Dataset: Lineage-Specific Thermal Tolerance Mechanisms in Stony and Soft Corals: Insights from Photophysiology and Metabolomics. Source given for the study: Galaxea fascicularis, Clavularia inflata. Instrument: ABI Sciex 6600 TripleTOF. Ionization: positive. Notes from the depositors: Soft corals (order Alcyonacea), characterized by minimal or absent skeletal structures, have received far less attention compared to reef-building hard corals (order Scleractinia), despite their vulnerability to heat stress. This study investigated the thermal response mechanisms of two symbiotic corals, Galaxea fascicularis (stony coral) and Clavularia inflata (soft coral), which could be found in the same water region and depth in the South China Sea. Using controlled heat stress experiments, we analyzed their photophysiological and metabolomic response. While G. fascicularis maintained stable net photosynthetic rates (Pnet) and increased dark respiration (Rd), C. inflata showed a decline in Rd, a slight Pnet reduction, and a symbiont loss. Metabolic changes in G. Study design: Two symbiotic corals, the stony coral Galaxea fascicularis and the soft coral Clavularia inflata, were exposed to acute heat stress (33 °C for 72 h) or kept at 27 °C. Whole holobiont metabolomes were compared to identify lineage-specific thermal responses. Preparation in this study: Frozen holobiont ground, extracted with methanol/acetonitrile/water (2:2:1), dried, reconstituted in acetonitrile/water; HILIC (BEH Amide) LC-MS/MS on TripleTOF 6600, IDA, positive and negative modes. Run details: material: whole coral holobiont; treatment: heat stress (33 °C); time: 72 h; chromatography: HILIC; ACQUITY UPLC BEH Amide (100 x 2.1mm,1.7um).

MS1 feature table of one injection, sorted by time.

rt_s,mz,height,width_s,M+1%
141,88.290,2.9e6,5,-
141,838.619,2.8e6,3,70
141,501.398,2.5e6,3,-
141,417.787,2.2e6,10,61
141,809.107,2.1e6,3,-
141,90.956,1.7e6,5,-
141,629.544,1.3e6,10,-
141,312.326,1.3e6,3,-
142,826.620,1.0e7,3,53
142,156.149,1.0e7,5,-
142,86.957,9.7e6,5,-
142,804.584,8.9e6,3,51
142,88.954,6.5e6,5,-
142,85.511,4.9e6,3,-
142,87.068,4.9e6,5,-
142,89.179,4.7e6,3,-
142,500.395,4.0e6,8,-
142,801.097,3.1e6,5,-
142,375.260,2.5e6,3,-
142,199.157,1.3e6,3,-
142,774.540,1.0e6,3,-
142,88.512,6.3e6,6,-
142,806.565,4.8e6,3,51
142,904.592,4.6e6,5,48
142,794.091,3.9e6,4,-
142,611.540,3.5e6,5,-
142,808.581,3.3e6,5,-
142,809.587,3.1e6,7,98
142,85.622,1.9e6,4,-
142,392.292,1.8e6,7,-
142,246.149,1.4e6,5,-
143,576.389,1.1e7,3,-
143,200.153,2.3e6,4,-
144,89.179,1.3e7,3,-
144,817.599,8.1e6,5,-
144,798.589,4.8e6,3,-
144,790.618,4.0e6,4,59
144,801.480,3.3e6,3,-
144,763.512,3.1e6,3,-
144,128.143,2.7e6,4,-
144,738.542,2.7e6,5,53
144,585.423,2.3e6,4,-
144,780.551,2.3e6,3,67
144,89.291,2.1e6,3,-
144,200.404,1.4e6,3,-
144,286.310,1.1e7,3,-
144,786.588,7.4e6,3,40
144,796.082,2.2e6,3,-
144,261.232,1.8e6,6,-
144,630.419,1.7e6,3,-
144,101.035,1.4e6,33,-
144,574.396,1.4e6,5,-
144,878.565,1.3e6,3,-
144,151.098,1.3e6,8,-
144,126.066,1.2e6,8,-
144,464.337,1.2e6,9,-
145,99.055,1.1e7,31,-
145,474.379,6.4e6,3,-
145,496.363,5.0e6,4,-
145,754.569,3.9e6,6,50
145,788.603,3.1e6,4,-
145,770.556,2.9e6,3,-
145,636.496,2.7e6,4,-
145,86.097,1.8e6,24,-
145,740.555,1.5e6,3,-
145,613.553,1.5e6,9,-
146,827.597,9.6e6,4,-
146,88.112,3.8e6,15,-
146,889.603,3.3e6,4,-
146,494.347,2.9e6,3,-
146,766.536,2.3e6,4,-
146,154.061,2.1e6,93,-
146,637.498,1.9e6,4,-
146,846.613,1.6e6,4,-
146,472.363,1.5e6,5,-
146,546.399,1.1e6,4,-
146,782.567,4.9e6,3,-
146,744.584,4.6e6,3,-
146,316.321,3.5e6,3,-
146,862.570,3.3e6,3,64
146,760.576,2.3e6,4,-
146,992.593,1.7e6,9,-
146,104.992,1.3e6,30,-
146,140.082,1.2e6,6,-
146,158.071,7.9e5,6,-
147,748.571,6.7e6,3,47
147,738.661,4.7e6,6,49
147,841.565,2.0e6,3,-
147,490.280,1.7e6,3,-
147,774.661,1.3e6,5,-
148,746.630,7.2e6,7,59
148,752.600,5.5e6,3,-
148,786.661,3.8e6,5,59
148,750.583,3.5e6,2,-
148,200.053,2.8e6,13,-
148,830.582,2.5e6,5,67
148,565.262,1.9e6,7,-
148,738.623,1.3e6,13,-
148,766.692,1.1e6,3,-
148,756.613,9.7e6,7,55
148,342.206,4.3e6,3,-
148,115.123,4.1e6,5,-
148,446.348,3.9e6,5,24
148,784.650,3.7e6,4,66
148,675.266,3.0e6,2,-
148,265.154,2.4e6,3,-
148,90.291,2.2e6,3,-
148,242.284,2.1e6,17,-
148,580.436,1.4e6,3,-
148,121.076,1.3e6,4,-
149,750.539,6.9e6,3,37
149,799.599,6.8e6,3,-
149,864.571,2.7e6,5,55
149,772.648,2.2e6,4,-
149,770.631,1.4e6,4,-
149,213.113,1.4e6,5,-
149,139.098,1.3e6,5,-
149,198.124,1.3e6,7,-
149,698.590,1.1e6,5,-
150,136.062,1.2e7,5,-
150,448.342,1.1e7,5,29
150,722.629,1.1e7,7,41
150,784.584,9.6e6,3,50
150,744.615,8.1e6,7,49
150,892.630,6.3e6,3,54
150,78.287,4.7e6,5,-
150,806.629,3.9e6,5,47
150,102.128,3.2e6,4,-
150,829.577,1.7e6,3,-
150,798.526,1.7e6,3,-
150,81.402,1.3e6,4,-
150,81.178,1.3e6,5,-
150,816.598,1.2e7,13,-
150,752.583,1.1e7,5,57
150,754.597,8.0e6,7,-
150,780.614,7.5e6,5,42
150,742.598,5.8e6,7,58
150,372.384,5.0e6,2,-
150,850.591,3.7e6,11,61
150,389.145,3.5e6,6,-
150,78.399,2.0e6,5,-
150,805.619,1.6e6,4,-
150,150.103,1.2e6,11,-
150,86.287,1.1e6,3,-
150,159.067,1.1e6,9,-
151,774.567,1.1e7,4,63
151,720.613,9.6e6,7,48
151,860.600,3.7e6,6,57
151,446.326,2.9e6,6,-
151,76.954,2.5e6,5,-
151,71.172,2.3e6,9,-
151,223.108,2.1e6,8,-
151,92.068,1.9e6,5,-
151,79.621,1.3e6,5,-
151,78.511,1.2e6,5,-
152,814.591,1.1e7,7,48
152,750.568,8.3e6,5,61
152,74.287,6.8e6,3,-
152,910.641,5.6e6,4,61
152,740.582,5.2e6,4,63
152,607.183,5.1e6,11,50
152,784.546,3.9e6,5,40
152,775.627,3.2e6,13,-
152,725.648,2.4e6,9,-
152,78.063,2.1e6,6,-
152,772.550,1.9e6,3,-
152,720.520,1.5e6,6,-
152,162.077,1.2e6,4,-
152,392.279,1.1e6,5,-
152,302.305,7.6e6,3,-
152,75.844,5.0e6,4,-
152,72.730,4.5e6,4,-
152,738.568,3.9e6,4,-
152,755.601,3.8e6,7,-
152,691.261,3.7e6,3,57
152,748.550,3.4e6,3,-
152,74.063,3.2e6,5,-
152,736.644,3.2e6,8,53
152,840.647,2.3e6,7,78
152,77.178,2.0e6,5,-
153,142.098,7.1e6,4,-
153,380.279,4.0e6,6,-
153,722.536,3.8e6,6,67
153,812.576,3.7e6,3,-
153,747.596,3.4e6,13,-
153,75.396,3.2e6,5,-
153,735.632,2.8e6,8,-
153,749.554,2.7e6,3,-
153,73.839,2.3e6,5,-
153,75.508,1.4e6,4,-
153,75.173,1.3e6,3,-
153,73.951,1.2e6,4,-
153,78.959,1.1e6,7,-
154,710.535,9.3e6,3,57
154,724.550,6.9e6,5,59
154,724.644,5.0e6,10,-
154,74.063,4.3e6,4,-
154,75.621,3.3e6,6,-
154,646.505,3.1e6,8,-
154,72.282,2.9e6,3,-
154,460.306,2.7e6,3,-
154,77.402,2.4e6,5,-
154,790.564,2.0e6,8,-
154,394.295,1.9e6,3,-
154,74.175,1.9e6,6,-
154,75.732,1.5e6,5,-
154,894.703,1.3e6,3,-
154,133.076,1.2e6,9,-
154,151.123,9.9e5,5,-
154,167.048,1.0e7,12,-
154,74.287,9.2e6,4,-
154,708.519,8.2e6,3,43
154,75.844,8.2e6,3,-
154,166.051,6.6e6,11,-
154,160.045,5.7e6,12,-
154,70.949,4.9e6,3,-
154,72.841,4.7e6,3,-
154,75.956,3.5e6,5,-
154,798.564,3.2e6,3,46
154,125.025,2.8e6,13,-
154,70.724,1.8e6,6,-
155,686.535,8.7e6,5,46
155,696.520,7.8e6,4,60
155,74.399,3.8e6,7,-
155,72.617,2.2e6,4,-
155,85.051,1.3e6,9,-
156,684.520,1.2e7,4,45
156,101.107,8.4e6,5,-
156,660.521,6.2e6,6,46
156,774.624,5.8e6,13,-
156,206.046,4.7e6,5,-
156,361.358,2.8e6,4,-
156,694.505,2.5e6,3,-
156,717.549,1.5e6,13,-
156,199.039,1.5e6,11,-
156,72.953,1.4e6,3,-
156,71.173,1.2e7,5,-
156,688.492,9.4e6,3,38
156,158.012,8.4e6,13,-
156,98.975,7.6e6,13,-
156,72.506,6.1e6,5,-
156,218.046,5.9e6,5,-
156,620.489,5.0e6,4,46
156,71.284,4.9e6,5,-
156,634.503,3.9e6,6,45
156,790.656,3.5e6,7,51
156,768.634,3.3e6,5,45
156,804.670,2.2e6,6,65
156,185.059,2.0e6,15,-
156,98.097,1.9e6,9,-
156,737.574,1.8e6,13,-
156,123.040,1.7e6,13,-
156,185.082,1.1e6,3,-
156,297.991,9.8e5,4,-
157,127.087,1.2e7,21,-
157,738.624,7.0e6,7,48
157,838.639,3.3e6,4,-
157,385.274,2.7e6,6,-
157,802.655,2.5e6,9,-
157,323.040,2.5e6,10,-
157,300.024,2.4e6,11,-
157,97.991,2.2e6,19,-
157,206.077,2.1e6,15,-
158,70.949,7.2e6,4,-
158,672.520,5.2e6,6,64
158,661.483,5.1e6,4,66
158,1002.615,4.7e6,4,65
158,674.477,4.4e6,3,-
158,662.418,3.8e6,3,-
158,71.060,2.9e6,5,-
158,740.602,2.5e6,3,53
158,1007.570,2.2e6,6,-
158,663.497,2.0e6,3,-
158,670.504,1.7e6,4,-
158,800.643,1.3e6,3,-
158,130.159,9.4e6,3,-
158,762.624,8.7e6,5,49
158,282.191,5.0e6,3,-
158,830.588,4.0e6,6,51
158,345.242,3.8e6,4,-
158,752.638,3.7e6,5,-
158,647.468,3.0e6,3,-
158,126.022,2.6e6,15,-
158,159.017,2.3e6,22,-
158,848.587,1.6e6,7,-
158,308.064,1.3e6,5,-
158,80.050,1.3e6,30,-
159,988.599,7.1e6,4,58
159,686.476,4.8e6,3,-
159,70.384,4.5e6,3,-
159,144.032,4.3e6,14,-
159,282.013,4.1e6,11,-
159,730.562,3.9e6,5,48
159,616.444,3.4e6,3,-
159,995.514,3.3e6,5,52
159,744.578,3.2e6,7,-
159,493.280,3.1e6,7,-
159,596.488,3.1e6,4,-
159,108.288,2.9e6,3,-
159,284.046,2.9e6,11,-
159,760.608,2.7e6,9,64
159,777.494,2.6e6,4,-
159,602.213,1.9e6,4,-
159,119.086,1.8e6,8,-
159,283.205,1.7e6,7,-
159,788.640,1.5e6,9,-
159,773.612,1.3e6,7,-
159,81.070,8.9e5,6,-
160,617.456,9.0e6,4,46
160,267.211,7.9e6,5,-
160,132.102,5.8e6,5,-
160,736.608,5.7e6,7,-
160,70.608,5.2e6,4,-
160,615.441,5.1e6,4,-
160,161.132,5.1e6,5,-
160,990.615,5.0e6,5,62
160,997.527,4.6e6,5,51
160,712.572,4.2e6,3,-
160,582.451,3.8e6,3,-
160,201.164,3.8e6,4,-
160,108.512,3.5e6,3,-
160,608.467,3.4e6,3,-
160,185.132,3.4e6,5,-
160,361.275,3.3e6,3,-
160,91.054,3.1e6,7,-
160,816.575,3.1e6,4,39
160,660.460,2.9e6,5,-
160,1017.515,2.8e6,4,54
160,168.081,2.8e6,5,-
160,779.508,2.6e6,3,-
160,601.209,2.6e6,9,-
160,790.618,2.5e6,7,-
160,213.164,2.1e6,6,-
160,182.032,2.1e6,21,-
160,215.179,2.1e6,6,-
160,357.242,2.0e6,3,-
160,377.269,1.9e6,3,-
160,187.148,1.9e6,6,-
160,639.502,1.9e6,4,-
160,157.101,1.8e6,9,-
160,105.070,1.8e6,6,-
160,197.132,1.5e6,5,-
160,211.148,1.5e6,6,-
160,145.101,1.4e6,7,-
160,131.086,1.3e6,5,-
160,734.593,1.3e7,5,56
160,732.577,1.1e7,6,49
160,724.608,1.0e7,6,46
160,746.593,7.5e6,12,-
160,962.584,7.2e6,5,61
160,580.437,7.2e6,3,-
160,621.452,4.8e6,3,-
160,239.179,4.7e6,5,-
160,464.337,4.3e6,7,33
160,171.117,3.7e6,5,-
160,173.132,3.5e6,6,-
160,742.562,3.2e6,6,49
160,159.117,3.1e6,6,-
160,716.547,2.8e6,8,-
160,702.471,2.6e6,3,-
160,495.296,2.6e6,3,-
160,183.117,2.5e6,6,-
160,793.582,2.5e6,7,-
160,169.101,2.4e6,6,-
160,118.065,2.4e6,5,-
160,754.655,2.2e6,5,-
160,554.421,2.2e6,3,-
160,117.070,2.0e6,3,-
160,641.520,1.7e6,9,-
160,229.195,1.6e6,5,-
160,403.248,1.2e6,3,-
161,337.274,1.1e7,4,28
161,241.195,1.0e7,5,20
161,718.561,1.0e7,9,51
161,309.242,8.7e6,5,23
161,257.190,7.5e6,5,23
161,726.624,6.7e6,6,39
161,706.562,6.5e6,6,55
161,589.425,5.0e6,4,48
161,175.148,3.8e6,5,-
161,688.354,3.0e6,7,-
161,307.062,2.7e6,13,-
161,740.639,2.7e6,5,-
161,652.516,2.5e6,9,-
161,762.587,2.3e6,6,-
161,584.492,2.2e6,3,-
161,753.494,2.1e6,3,-
161,80.064,2.1e6,4,-
161,738.529,2.0e6,3,-
161,199.148,2.0e6,7,-
161,105.397,1.9e6,3,-
161,361.201,1.9e6,5,-
161,266.036,1.6e6,15,-
161,766.618,1.6e6,15,-
161,421.258,1.5e6,5,-
161,499.341,1.4e6,5,-
161,161.014,1.4e6,16,-
161,818.650,1.1e6,14,-
162,591.441,1.1e7,3,38
162,259.206,1.1e7,5,25
